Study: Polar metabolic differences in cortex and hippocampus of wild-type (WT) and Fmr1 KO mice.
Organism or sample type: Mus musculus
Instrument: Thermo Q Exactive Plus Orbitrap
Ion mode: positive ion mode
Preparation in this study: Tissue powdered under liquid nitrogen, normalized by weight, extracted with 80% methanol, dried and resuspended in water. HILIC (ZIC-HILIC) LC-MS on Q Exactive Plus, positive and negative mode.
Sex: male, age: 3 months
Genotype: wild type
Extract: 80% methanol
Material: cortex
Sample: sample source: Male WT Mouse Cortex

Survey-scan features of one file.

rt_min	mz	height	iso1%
9.57	373.322	5.4e4	-
9.59	235.092	4.4e5	-
9.59	618.324	3.1e5	-
9.59	746.302	2.0e5	-
9.59	689.203	1.4e5	-
9.59	120.966	1.3e5	-
9.59	705.797	8.3e4	-
9.59	117.102	7.8e4	-
9.62	338.076	5.0e5	-
9.62	124.059	1.6e5	-
9.62	708.609	1.4e5	-
9.62	422.978	1.1e5	-
9.62	589.029	1.1e5	-
9.62	183.186	7.0e4	-
9.62	187.071	6.9e4	-
9.62	107.071	6.7e4	-
9.64	247.129	5.5e5	-
9.64	545.987	1.8e5	-
9.66	299.970	1.6e5	-
9.66	234.153	1.5e5	-
9.66	372.046	1.1e5	-
9.66	144.138	7.9e4	-
9.66	230.102	7.5e4	-
9.66	349.073	6.1e4	-
9.69	384.150	2.8e5	-
9.69	688.895	2.0e5	-
9.69	379.936	1.2e5	-
9.69	590.510	9.5e4	-
9.69	398.129	6.2e4	-
9.69	308.072	6.2e4	-
9.71	97.029	4.8e5	-
9.71	502.945	2.4e5	-
9.71	276.084	2.1e5	-
9.71	221.077	1.6e5	-
9.71	241.049	1.2e5	-
9.71	746.385	9.9e4	-
9.71	89.071	7.4e4	-
9.71	182.165	5.8e4	-
9.74	144.102	3.3e5	-
9.74	213.016	1.0e5	-
